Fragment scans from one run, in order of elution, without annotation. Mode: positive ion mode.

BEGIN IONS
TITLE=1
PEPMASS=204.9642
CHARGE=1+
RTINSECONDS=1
84.959 18
98.986 6
102.970 5
121.101 6
144.992 10
158.997 5
160.984 4
163.002 22
164.040 12
172.943 11
172.985 10
175.000 7
176.979 10
177.009 7
177.955 14
186.931 5
186.964 8
186.997 9
190.957 5
190.996 100
191.973 9
192.964 9
END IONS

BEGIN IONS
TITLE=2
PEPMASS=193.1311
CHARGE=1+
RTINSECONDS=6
58.065 17
72.937 17
84.930 13
84.959 70
89.940 15
90.948 27
100.991 32
103.941 12
105.958 16
107.951 12
109.100 13
116.976 23
118.943 19
119.002 11
128.958 20
128.985 17
132.969 42
134.986 13
135.044 92
136.953 23
145.964 11
146.968 57
146.997 46
147.966 26
150.978 22
160.964 39
163.976 14
164.981 96
165.008 88
165.977 21
174.958 13
174.991 45
177.957 16
178.959 100
179.957 34
183.018 29
END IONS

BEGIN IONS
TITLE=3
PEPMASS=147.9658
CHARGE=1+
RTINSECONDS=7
84.960 100
97.009 5
102.970 20
106.992 4
111.024 13
120.981 5
121.026 8
125.003 10
END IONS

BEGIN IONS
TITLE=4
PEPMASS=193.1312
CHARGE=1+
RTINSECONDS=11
56.965 14
58.065 13
72.937 14
84.960 57
85.040 8
90.947 21
100.991 29
102.948 10
116.976 20
118.943 14
125.960 12
128.958 12
128.985 23
132.969 41
135.044 67
136.953 16
146.967 42
146.996 32
147.966 29
150.978 14
160.964 30
161.945 10
164.980 72
165.008 74
174.991 29
178.954 100
179.955 17
183.017 25
END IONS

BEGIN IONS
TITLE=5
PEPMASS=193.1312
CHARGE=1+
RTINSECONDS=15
56.965 18
58.065 18
72.937 22
84.959 90
90.947 20
100.990 49
102.970 18
105.959 14
108.958 11
116.974 41
118.942 21
119.001 15
128.957 19
128.985 28
132.953 10
132.969 60
135.043 99
136.953 25
146.967 54
146.996 46
147.968 21
148.963 17
148.989 14
150.980 27
160.965 26
164.981 96
165.007 100
165.977 16
174.990 32
178.952 92
179.954 17
183.017 35
END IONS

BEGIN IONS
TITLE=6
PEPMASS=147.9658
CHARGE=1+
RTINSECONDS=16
84.960 100
97.008 4
102.970 17
106.992 5
111.023 14
120.980 5
121.026 8
125.003 11
END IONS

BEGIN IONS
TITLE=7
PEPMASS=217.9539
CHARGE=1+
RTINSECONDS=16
55.935 6
84.960 6
172.950 6
183.912 100
183.948 5
195.912 7
199.943 21
201.923 56
203.936 14
208.961 8
217.953 67
END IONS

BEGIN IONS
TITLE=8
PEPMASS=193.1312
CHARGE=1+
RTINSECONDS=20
56.965 16
58.065 19
72.937 15
84.960 80
89.963 13
90.948 34
100.991 34
102.970 11
116.976 27
118.942 15
119.001 12
120.929 10
128.957 19
128.985 29
132.968 78
135.044 91
136.952 30
146.967 47
146.995 44
147.965 33
148.964 17
150.978 21
160.968 20
164.980 100
165.007 79
165.978 18
174.958 14
174.990 44
178.953 95
179.958 15
183.017 43
END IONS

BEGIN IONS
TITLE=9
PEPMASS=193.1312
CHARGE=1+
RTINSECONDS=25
72.938 15
84.960 54
90.949 29
100.992 42
107.953 10
116.976 30
118.944 21
119.003 15
125.962 13
128.987 14
132.973 69
133.101 13
135.043 100
136.955 28
146.974 52
146.998 51
147.967 30
148.966 17
148.991 22
149.996 13
150.980 35
160.966 43
164.981 79
165.008 92
165.978 27
174.993 38
175.116 14
175.148 14
178.961 93
179.957 19
182.988 15
183.020 42
186.797 12
193.131 67
END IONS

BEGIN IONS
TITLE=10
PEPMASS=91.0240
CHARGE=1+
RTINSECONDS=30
58.998 7
59.941 8
70.998 6
72.937 100
77.008 8
END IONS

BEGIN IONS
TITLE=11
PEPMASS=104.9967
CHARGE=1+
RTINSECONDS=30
68.982 100
86.993 73
END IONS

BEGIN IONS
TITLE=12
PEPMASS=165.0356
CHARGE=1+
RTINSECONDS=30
68.982 30
74.953 8
84.960 13
86.993 39
88.968 6
90.948 8
101.008 35
101.020 6
104.963 14
105.003 23
114.988 32
118.943 12
119.018 97
120.019 7
129.016 22
132.960 6
132.998 100
134.000 7
136.953 4
137.028 11
147.026 63
148.026 4
151.009 45
165.035 7
END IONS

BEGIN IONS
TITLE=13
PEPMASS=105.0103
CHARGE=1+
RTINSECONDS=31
68.982 100
69.983 8
86.993 79
87.994 8
END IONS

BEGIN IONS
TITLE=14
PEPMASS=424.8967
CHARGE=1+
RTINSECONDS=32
90.977 95
220.934 100
288.921 76
END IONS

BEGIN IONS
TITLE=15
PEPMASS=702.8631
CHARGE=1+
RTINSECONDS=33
90.977 40
158.964 43
226.951 100
294.939 6
362.926 25
430.913 10
END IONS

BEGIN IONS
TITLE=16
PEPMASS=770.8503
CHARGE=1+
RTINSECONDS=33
90.977 41
158.964 48
226.951 100
294.938 5
362.926 30
430.913 20
END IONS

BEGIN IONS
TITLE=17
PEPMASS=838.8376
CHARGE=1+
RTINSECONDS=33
90.977 33
158.964 44
226.951 100
294.939 6
362.926 30
430.913 32
498.901 6
END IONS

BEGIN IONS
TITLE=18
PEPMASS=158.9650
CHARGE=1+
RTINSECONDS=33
90.977 100
91.980 93
92.981 18
END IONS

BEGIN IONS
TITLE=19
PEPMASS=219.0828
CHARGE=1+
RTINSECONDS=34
82.945 100
90.977 32
159.050 39
177.061 20
219.083 98
END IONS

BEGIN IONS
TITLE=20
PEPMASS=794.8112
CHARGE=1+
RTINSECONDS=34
80.948 7
90.977 20
96.922 6
158.964 16
216.922 12
218.920 6
226.951 31
232.898 5
242.926 4
283.070 100
284.073 7
299.043 19
362.927 4
543.150 14
601.114 6
END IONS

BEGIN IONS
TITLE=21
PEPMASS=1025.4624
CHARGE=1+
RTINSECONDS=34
90.977 5
158.963 6
216.923 4
226.951 10
283.069 100
284.072 11
285.067 5
299.043 36
301.040 4
543.156 4
END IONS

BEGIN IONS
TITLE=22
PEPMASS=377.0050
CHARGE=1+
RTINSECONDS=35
261.088 68
283.070 100
341.029 12
END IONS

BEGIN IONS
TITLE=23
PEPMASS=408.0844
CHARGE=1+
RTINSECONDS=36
169.986 15
170.057 5
261.087 45
283.069 100
END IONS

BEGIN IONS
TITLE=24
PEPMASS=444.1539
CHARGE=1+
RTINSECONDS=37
146.981 28
158.996 5
184.074 19
206.055 100
218.084 6
END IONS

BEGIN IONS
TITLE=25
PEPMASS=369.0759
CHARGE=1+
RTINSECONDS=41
70.064 1
80.948 3
82.944 1
112.099 5
113.107 2
130.977 3
144.074 1
164.920 8
192.054 2
221.096 8
243.079 9
261.087 8
276.819 2
277.053 11
295.064 14
300.836 2
318.847 3
340.843 1
369.076 100
END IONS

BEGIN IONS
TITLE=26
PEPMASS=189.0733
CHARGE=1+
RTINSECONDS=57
82.942 9
84.959 4
90.947 7
115.939 2
116.052 3
118.963 15
126.091 8
132.978 5
133.950 4
144.997 6
146.958 4
146.994 13
147.023 4
156.977 7
158.989 4
161.982 9
170.912 4
170.959 3
170.990 11
174.988 53
175.960 3
189.073 100
END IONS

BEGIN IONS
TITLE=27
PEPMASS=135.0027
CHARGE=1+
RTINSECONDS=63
84.960 100
87.099 9
102.970 7
END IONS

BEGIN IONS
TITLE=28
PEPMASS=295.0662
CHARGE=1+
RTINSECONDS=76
151.939 5
159.028 100
164.920 7
197.022 5
218.868 24
226.895 6
252.956 7
263.902 18
277.054 6
277.922 7
295.067 8
END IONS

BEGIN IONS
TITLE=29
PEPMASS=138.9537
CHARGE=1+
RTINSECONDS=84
84.960 25
121.040 100
136.932 4
END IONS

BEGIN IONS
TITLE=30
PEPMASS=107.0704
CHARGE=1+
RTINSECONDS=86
70.942 5
71.930 7
71.952 6
75.945 13
79.054 8
88.953 100
89.940 10
97.008 42
104.948 17
END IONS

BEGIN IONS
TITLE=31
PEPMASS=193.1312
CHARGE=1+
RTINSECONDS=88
56.965 20
58.065 16
72.937 15
84.960 76
88.951 10
90.948 24
100.990 35
102.970 14
116.974 39
118.943 20
119.001 15
128.959 9
128.985 24
129.017 12
130.954 14
132.971 70
135.044 89
136.953 22
145.961 12
146.968 42
146.997 39
147.965 23
148.964 17
148.990 11
150.982 24
160.964 29
164.981 100
165.008 81
165.978 18
174.957 11
174.992 27
178.958 77
179.956 18
183.017 34
END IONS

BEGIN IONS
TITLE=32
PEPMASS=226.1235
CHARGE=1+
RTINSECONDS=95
90.976 14
134.089 17
135.096 10
136.069 10
161.101 8
162.084 35
163.091 18
179.111 52
180.118 100
208.960 6
212.965 7
226.122 40
END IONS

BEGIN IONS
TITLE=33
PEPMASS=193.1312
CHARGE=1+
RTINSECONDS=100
56.965 12
58.065 16
72.938 14
84.960 57
90.947 22
100.991 30
105.958 14
116.975 25
118.943 19
119.001 17
128.987 15
130.955 9
132.972 60
135.044 100
136.953 14
145.961 9
146.968 32
146.996 31
147.967 24
148.964 13
148.989 12
150.981 17
160.963 32
161.943 10
164.982 81
165.008 72
165.979 14
174.958 10
174.991 50
177.958 12
178.959 68
179.957 15
183.018 37
193.128 32
END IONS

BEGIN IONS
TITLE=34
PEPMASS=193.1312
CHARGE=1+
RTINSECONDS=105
56.965 7
58.066 13
72.937 10
74.953 5
84.960 39
90.948 10
100.991 17
105.959 8
116.975 20
118.942 14
119.001 6
128.986 8
130.955 6
132.969 30
135.044 100
136.954 12
145.960 6
146.969 24
146.997 24
147.967 9
148.964 7
148.989 10
150.978 9
160.964 18
164.981 49
165.010 36
165.976 10
174.940 5
174.991 26
175.027 11
178.959 46
179.958 7
183.018 15
193.127 20
END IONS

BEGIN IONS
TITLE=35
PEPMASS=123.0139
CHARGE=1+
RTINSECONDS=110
72.938 13
79.055 20
80.050 12
81.071 15
84.960 9
86.956 22
86.966 12
90.904 20
95.049 100
96.045 9
99.005 27
105.004 8
113.020 30
END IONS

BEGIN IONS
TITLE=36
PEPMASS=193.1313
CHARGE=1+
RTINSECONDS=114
56.965 10
58.065 15
72.937 13
84.960 52
90.948 22
100.992 30
105.959 15
116.975 29
118.943 15
119.001 8
125.961 7
128.988 16
130.955 11
132.973 47
135.044 100
136.953 15
146.970 32
146.997 23
147.966 19
148.965 12
148.990 14
150.975 13
160.964 28
164.907 9
164.980 67
165.010 54
165.979 8
174.946 9
174.992 30
177.956 10
178.864 9
178.959 45
179.958 13
183.019 26
193.129 31
END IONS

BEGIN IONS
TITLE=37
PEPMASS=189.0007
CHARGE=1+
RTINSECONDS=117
82.942 9
84.960 4
90.948 3
118.964 13
130.982 4
132.979 4
133.951 3
144.999 4
146.956 3
146.995 16
156.979 10
158.990 8
161.983 10
170.962 6
170.991 19
174.989 62
175.964 7
179.024 4
189.001 100
END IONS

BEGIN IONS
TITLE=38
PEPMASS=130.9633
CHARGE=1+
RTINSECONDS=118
84.960 24
86.096 100
102.970 5
END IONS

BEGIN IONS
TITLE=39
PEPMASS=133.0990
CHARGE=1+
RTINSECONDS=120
56.943 30
72.937 22
74.953 21
86.097 27
86.953 9
87.100 100
88.932 6
88.968 11
90.948 26
102.948 7
104.963 45
118.943 18
122.974 4
END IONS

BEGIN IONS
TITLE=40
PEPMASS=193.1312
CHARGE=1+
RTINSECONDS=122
56.965 12
58.066 16
72.937 17
84.960 73
90.948 21
100.991 42
105.959 14
116.975 40
118.943 18
119.001 17
128.986 20
132.972 60
135.044 97
135.947 11
136.954 24
146.968 44
146.997 43
147.967 26
148.964 15
148.990 16
150.980 22
160.968 47
164.980 100
165.010 86
165.978 26
174.991 38
177.957 14
178.959 75
179.954 10
183.019 45
193.128 40
END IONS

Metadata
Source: Mus musculus
Mass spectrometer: Q Exactive HF
Sample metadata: material: pancreatic islets
Data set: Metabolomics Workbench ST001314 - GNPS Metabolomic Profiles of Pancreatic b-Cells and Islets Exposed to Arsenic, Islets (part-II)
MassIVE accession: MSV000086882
